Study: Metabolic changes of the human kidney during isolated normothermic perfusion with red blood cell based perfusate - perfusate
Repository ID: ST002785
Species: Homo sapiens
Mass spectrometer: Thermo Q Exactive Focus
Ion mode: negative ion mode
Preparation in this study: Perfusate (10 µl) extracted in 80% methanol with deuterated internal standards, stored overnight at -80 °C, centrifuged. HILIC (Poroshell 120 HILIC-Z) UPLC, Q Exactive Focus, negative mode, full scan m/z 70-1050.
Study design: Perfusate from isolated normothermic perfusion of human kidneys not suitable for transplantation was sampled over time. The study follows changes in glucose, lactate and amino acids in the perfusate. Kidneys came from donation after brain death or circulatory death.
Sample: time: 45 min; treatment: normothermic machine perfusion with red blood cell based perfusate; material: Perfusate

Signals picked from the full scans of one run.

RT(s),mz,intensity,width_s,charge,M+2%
754,192.911,8.3e4,17,-,-
754,418.870,7.6e4,16,-,-
754,407.948,6.7e4,11,-,-
754,575.996,6.0e4,4,-,-
754,544.811,4.3e4,2,-,-
754,244.980,4.2e4,3,-,-
754,510.106,2.3e5,22,-,-
754,232.979,1.8e5,12,-,-
754,451.888,1.3e5,6,-,-
754,516.951,1.1e5,11,-,-
754,492.890,9.3e4,6,-,-
754,505.931,9.0e4,4,-,-
754,436.968,6.1e4,4,-,-
754,90.028,5.4e4,29,-,-
754,224.165,4.7e4,3,-,-
754,113.993,3.7e4,3,-,-
755,443.951,2.6e5,15,-,-
755,82.003,1.5e5,7,-,-
755,684.855,1.4e5,11,-,-
755,157.087,1.0e5,23,-,-
755,196.864,9.4e4,14,-,-
755,766.855,8.8e4,10,-,-
755,598.953,8.4e4,12,-,-
755,503.881,8.3e4,12,-,-
755,96.977,8.1e4,2,-,-
755,419.928,5.0e4,3,-,-
755,254.371,4.9e4,14,-,-
755,76.979,4.7e4,3,-,-
755,486.911,2.7e5,12,-,-
755,406.887,2.3e5,18,-,-
755,154.947,1.8e5,10,-,-
755,330.999,1.4e5,14,-,-
755,465.933,1.1e5,13,-,-
755,287.977,9.0e4,16,-,-
755,143.991,2.0e5,16,-,-
755,258.964,1.8e5,30,-,-
755,151.051,1.2e5,20,-,-
755,286.908,1.2e5,6,-,-
755,710.936,9.1e4,10,-,-
755,302.947,6.9e4,5,-,-
756,306.902,2.2e5,12,-,-
756,434.948,2.1e5,13,-,-
756,260.975,1.7e5,21,-,-
756,411.990,1.5e5,14,-,-
756,159.939,1.1e5,17,-,-
756,471.008,9.6e4,12,-,-
756,446.880,9.2e4,9,-,-
756,162.978,8.9e4,3,-,-
756,652.895,8.3e4,9,-,-
756,340.989,7.5e4,10,-,-
756,455.013,6.9e4,8,-,-
756,94.990,5.8e4,8,-,-
756,157.005,5.6e4,3,-,-
756,279.067,5.4e4,11,-,-
756,556.943,4.6e4,3,-,-
756,474.940,4.3e4,3,-,-
756,84.009,1.3e5,16,-,-
756,392.937,9.4e4,4,-,-
756,444.952,9.0e4,12,-,-
756,167.057,6.7e4,2,-,-
756,224.096,6.3e4,13,-,-
756,119.069,5.8e4,31,-,-
756,444.900,5.4e4,3,-,-
756,510.873,5.4e4,6,-,-
756,436.927,5.0e4,10,-,-
756,76.978,4.9e4,3,-,-
756,418.892,4.5e4,12,-,-
756,314.968,1.1e5,6,-,-
756,494.969,9.3e4,14,-,-
756,177.983,5.6e4,3,-,-
756,396.911,5.5e4,11,-,-
756,111.947,4.6e4,5,-,-
757,248.996,2.1e5,18,-,-
757,373.010,1.7e5,12,-,-
757,114.934,1.5e5,14,-,-
757,232.965,1.4e5,22,-,-
757,171.027,1.1e5,23,-,-
757,370.077,1.1e5,19,-,-
757,412.966,1.0e5,11,-,-
757,354.924,7.2e4,12,-,-
757,548.937,4.7e4,4,-,-
757,288.082,3.6e4,3,-,-
757,533.089,8.8e4,13,-,-
757,384.930,7.0e4,19,-,-
757,386.910,5.2e4,3,-,-
757,116.035,4.1e4,4,-,-
757,662.873,1.5e5,15,-,-
757,118.927,1.1e5,11,-,-
757,633.033,9.6e4,9,-,-
757,197.011,9.0e4,15,-,-
757,475.921,5.9e4,3,-,-
757,241.217,5.9e4,11,-,-
757,245.015,5.4e4,8,-,-
757,354.892,4.9e4,3,-,-
757,405.911,4.3e4,3,-,-
757,725.932,3.5e4,4,-,-
758,438.848,2.7e5,22,-,-
758,362.948,1.6e5,17,-,-
758,116.972,1.3e5,20,-,-
758,553.010,1.2e5,12,-,-
758,548.911,8.2e4,8,-,-
758,466.934,5.5e4,13,-,-
758,488.890,1.6e5,12,-,-
758,532.982,1.4e5,12,-,-
758,330.989,1.2e5,18,-,-
758,390.063,8.5e4,9,-,-
758,511.108,7.2e4,7,-,-
758,393.917,6.4e4,3,-,-
758,119.947,4.6e4,6,-,-
758,575.996,3.9e4,3,-,-
758,74.033,3.7e4,3,-,-
758,362.897,9.2e4,13,-,-
758,460.829,7.7e4,15,-,-
758,302.927,7.5e4,11,-,-
758,131.072,5.6e4,3,-,-
759,396.971,6.3e4,14,-,-
759,312.879,3.7e4,3,-,-
759,168.050,7.9e4,3,-,-
759,298.905,7.3e4,17,-,-
759,499.872,7.2e4,11,-,-
759,226.027,5.3e4,2,-,-
759,506.006,1.5e5,35,-,-
759,330.963,1.2e5,15,-,-
760,124.001,1.5e5,23,-,-
760,452.080,6.9e4,19,-,-
760,349.098,6.1e4,5,-,-
760,434.918,6.1e4,4,-,-
760,272.958,5.6e4,6,-,-
760,135.045,5.6e4,10,-,-
760,272.063,4.8e4,2,-,-
760,131.071,4.7e4,5,-,-
760,429.105,2.4e5,28,-,-
760,329.987,1.8e5,15,-,-
760,140.981,1.3e5,9,-,-
760,237.035,7.4e4,13,-,-
760,194.410,6.5e4,8,-,-
760,591.023,4.7e4,2,-,-
760,738.995,4.2e4,2,-,-
760,588.008,1.6e5,22,-,-
760,310.934,1.5e5,18,-,-
760,162.978,6.3e4,4,-,-
760,281.248,5.0e4,22,-,-
760,752.011,3.9e4,2,-,-
761,451.086,1.5e5,21,-,-
761,141.053,1.3e5,2,-,-
761,248.960,9.8e4,21,-,-
761,386.884,9.6e4,14,-,-
761,199.170,9.0e4,24,-,-
761,412.991,4.9e4,3,-,-
761,466.908,4.4e4,5,-,-
761,369.084,1.6e5,29,-,-
761,139.803,4.9e4,3,-,-
761,118.969,3.4e4,3,-,-
761,386.941,3.3e4,3,-,-
761,141.058,9.5e4,2,-,-
761,101.010,8.7e4,6,-,-
761,294.904,6.4e4,13,-,-
761,336.890,6.2e4,21,-,-
761,408.866,5.4e4,7,-,-
761,510.873,4.0e4,3,-,-
762,141.052,1.7e5,12,-,-
762,472.066,8.7e4,14,-,-
762,485.025,6.3e4,10,-,-
762,134.865,6.1e4,12,-,-
762,337.236,4.5e4,8,-,-
762,190.955,4.4e4,9,-,-
762,554.069,3.2e4,4,-,-
762,142.244,6.6e4,3,-,-
762,514.843,6.7e4,6,-,-
762,175.005,5.0e4,4,-,-
762,393.917,4.5e4,2,-,-
762,474.046,3.6e4,2,-,-
762,82.003,1.5e5,3,-,-
762,364.877,1.1e5,20,-,-
762,478.840,6.3e4,15,-,-
762,293.926,6.0e4,7,-,-
763,162.978,7.4e4,8,-,-
763,311.085,6.0e4,17,-,-
763,179.056,5.6e4,4,-,-
763,117.055,4.3e4,2,-,-
763,376.907,3.9e4,3,-,-
763,111.947,2.9e4,2,-,-
763,452.064,6.2e4,11,-,-
763,681.968,5.6e4,2,-,-
763,314.908,2.3e5,23,-,-
763,228.931,1.9e5,19,-,-
763,177.983,7.4e4,9,-,-
763,430.848,6.0e4,10,-,-
763,119.000,5.9e4,17,-,-
763,307.876,3.9e4,3,-,-
764,140.982,1.3e5,5,-,-
764,143.071,6.6e4,2,-,-
764,364.902,5.2e4,12,-,-
764,164.978,1.4e5,30,-,-
764,302.947,4.4e4,7,-,-
764,288.082,3.6e4,5,-,-
764,324.884,2.3e5,25,-,-
764,430.098,1.2e5,18,-,-
764,82.003,1.1e5,1,-,-
764,205.974,7.8e4,21,-,-
764,658.774,4.7e4,3,-,-
764,118.969,4.5e4,3,-,-
764,414.087,4.3e4,7,-,-
764,227.101,3.2e4,2,-,-
765,342.895,1.1e5,10,-,-
765,124.040,7.2e4,23,-,-
765,244.962,5.9e4,18,-,-
765,272.921,5.4e4,7,-,-
765,206.950,4.6e4,3,-,-
765,544.811,4.0e4,4,-,-
765,426.961,3.1e4,6,-,-
765,376.907,3.4e4,3,-,-
765,534.835,3.7e4,3,-,-
765,451.889,3.3e4,7,-,-
766,82.003,1.3e5,2,-,-
766,379.085,4.1e4,2,-,-
766,287.397,3.5e4,3,-,-
766,99.032,3.2e4,9,-,-
766,80.012,1.7e5,43,-,-
766,198.965,1.5e5,22,-,-
766,274.887,4.7e4,4,-,-
766,317.976,4.0e4,8,-,-
766,280.921,2.6e5,38,-,-
766,188.939,2.4e5,23,-,-
766,298.905,4.5e4,5,-,-
767,344.319,4.7e4,3,-,-
767,221.104,3.9e4,12,-,-
767,485.026,6.1e4,11,-,-
767,396.911,3.5e4,5,-,-
767,151.061,3.5e4,5,-,-
768,123.021,6.8e4,13,-,-
768,125.899,3.0e4,11,-,-
768,196.866,7.0e4,4,-,-
768,175.020,2.3e5,15,-,-
768,182.988,1.6e5,27,-,-
768,98.967,7.1e4,11,-,-
768,146.025,3.4e4,5,-,-
768,703.949,3.2e4,8,-,-
768,378.899,3.2e4,5,-,-
768,534.067,3.0e4,2,-,-
768,318.876,2.9e4,3,-,-
769,681.968,5.2e4,8,-,-
769,174.907,5.9e4,6,-,-
769,658.773,4.3e4,2,-,-
769,151.040,3.3e4,4,-,-
769,311.168,3.3e4,6,-,-
769,466.014,1.4e5,21,-,-
769,254.897,5.3e4,16,-,-
769,293.175,4.4e4,14,-,-
769,178.980,4.3e4,3,-,-
769,147.049,4.1e4,4,-,-
770,196.864,7.4e4,11,-,-
770,138.999,4.7e4,5,-,-
770,178.963,4.4e4,18,-,-
770,206.950,4.2e4,5,-,-
770,337.236,3.6e4,4,-,-
770,174.893,2.6e5,3,-,-
770,217.003,6.1e4,45,-,-
770,188.059,4.0e4,5,-,-
770,252.943,3.1e4,11,-,-
770,141.063,2.2e5,2,-,-
770,131.035,3.4e4,9,-,-
771,201.412,7.3e4,4,-,-
771,76.979,5.9e4,12,-,-
771,119.061,3.0e4,5,-,-
771,76.970,4.6e4,6,-,-
771,231.023,4.0e4,4,-,-
771,117.055,3.9e4,15,-,-
771,144.111,3.6e4,17,-,-
771,115.007,2.4e5,3,-,-
771,141.054,5.3e4,5,-,-
771,158.969,5.1e4,35,-,-
772,132.868,1.0e5,42,-,-
772,82.003,7.9e4,2,-,-
772,145.077,3.2e4,13,-,-
772,305.875,7.0e4,2,-,-
772,392.042,6.6e4,9,-,-
772,329.030,5.7e4,39,-,-
772,196.865,5.3e4,12,-,-
772,287.397,4.8e4,10,-,-
772,288.082,3.7e4,8,-,-
773,115.007,2.4e5,1,-,-
773,232.915,5.6e4,14,-,-
773,175.005,4.6e4,6,-,-
773,308.060,1.5e5,29,-,-
773,94.990,7.5e4,8,-,-
773,250.144,5.9e4,17,-,-
773,221.066,4.0e4,13,-,-
773,256.905,3.8e4,8,-,-
773,514.843,4.0e4,4,-,-
773,113.024,3.7e4,2,-,-
774,82.003,6.3e4,5,-,-
774,119.070,4.6e4,10,-,-
774,659.986,4.4e4,30,-,-
774,178.980,3.6e4,4,-,-
774,253.217,3.5e4,7,-,-
774,185.154,3.5e4,2,-,-
774,346.918,3.1e4,6,-,-
774,186.077,9.3e4,16,-,-
774,115.003,5.1e4,14,-,-
774,132.030,4.9e4,6,-,-
774,76.979,4.6e4,4,-,-
774,214.910,4.3e4,13,-,-
774,122.967,3.1e4,12,-,-
774,115.007,2.7e5,7,-,-
774,141.064,7.6e4,2,-,-
774,176.064,6.5e4,15,-,-
774,486.020,3.7e4,3,-,-
775,162.041,9.8e4,8,-,-
775,235.953,5.6e4,5,-,-
775,147.946,5.0e4,6,-,-
775,179.056,4.0e4,6,-,-
775,201.123,3.3e4,6,-,-
775,229.119,7.9e4,13,-,-
775,193.911,6.7e4,29,-,-
775,119.000,4.9e4,6,-,-
775,145.051,4.2e4,14,-,-
775,79.957,2.9e4,3,-,-
775,189.040,2.9e4,5,-,-
775,239.016,1.4e5,5,-,-
775,134.973,1.4e5,29,-,-
775,191.055,8.1e4,12,-,-
776,133.014,2.0e5,16,-,-
776,247.990,1.9e5,5,-,-
776,205.071,5.2e4,9,-,-
776,187.072,4.4e4,10,-,-
776,249.986,3.3e4,2,-,-
776,308.900,3.3e4,21,-,-
776,256.905,3.2e4,14,-,-
776,312.879,2.9e4,4,-,-
776,163.024,1.1e5,11,-,-
776,189.077,7.9e4,8,-,-
776,158.046,7.4e4,15,-,-
776,254.961,4.2e4,19,-,-
776,174.040,4.1e4,7,-,-
776,325.183,3.2e4,10,-,-
777,177.040,1.5e5,13,-,-
777,140.981,5.4e4,2,-,-
777,159.030,3.1e4,4,-,-
777,138.935,3.1e4,12,-,-
777,129.019,2.7e5,372,-,-
777,76.979,5.5e4,8,-,-
777,151.061,3.1e4,3,-,-
777,141.060,2.1e5,3,-,-
777,76.970,5.3e4,10,-,-
777,181.071,3.5e4,3,-,-
777,153.991,3.3e4,5,-,-
777,130.060,3.3e4,8,-,-
777,176.935,3.2e4,6,-,-
778,290.107,4.1e4,8,-,-
778,143.034,3.9e4,12,-,-
778,158.127,3.8e4,4,-,-
778,444.076,3.3e4,8,-,-
778,146.025,3.1e4,13,-,-
778,190.035,7.0e4,8,-,-
778,157.050,1.3e5,28,-,-
778,172.901,8.6e4,38,-,-
778,140.987,7.2e4,9,-,-
778,74.033,5.2e4,7,-,-
778,192.911,3.2e4,8,-,-
779,205.035,1.4e5,15,-,-
779,111.009,8.6e4,33,-,-
779,149.009,6.5e4,9,-,-
779,343.994,5.7e4,9,-,-
779,164.011,5.2e4,27,-,-
779,125.900,3.8e4,10,-,-
779,185.154,3.0e4,6,-,-
779,270.061,6.8e4,5,-,-
779,111.000,5.8e4,127,-,-
779,175.020,2.7e5,7,-,-
780,353.010,4.2e4,8,-,-
780,139.080,3.8e4,19,-,-
780,169.086,3.3e4,21,-,-
780,151.061,2.9e4,3,-,-
780,154.062,3.0e4,15,-,-
781,207.014,4.6e4,16,-,-
781,103.003,8.1e4,60,-,-
781,193.023,8.0e4,16,-,-
781,209.030,4.0e4,15,-,-
781,123.021,9.5e4,12,-,-
781,187.107,8.9e4,98,-,-
781,119.000,4.7e4,12,-,-
781,156.893,4.6e4,22,-,-
782,189.040,3.3e4,3,-,-
782,80.974,2.6e5,46,-,-
782,548.866,2.4e5,46,-,-
782,254.371,4.1e4,23,-,-
783,370.060,1.7e5,25,-,-
783,224.096,7.0e4,71,-,-
783,131.071,6.4e4,21,-,-
783,202.035,4.4e4,16,-,-
783,181.071,3.6e4,9,-,-
783,96.986,3.0e4,6,-,-
783,388.876,8.5e4,45,-,-
783,175.005,6.7e4,17,-,-
783,161.108,4.0e4,30,-,-
783,82.003,3.9e4,1,-,-
784,197.012,3.6e4,11,-,-
784,141.061,1.3e5,3,-,-
784,149.108,3.3e4,4,-,-
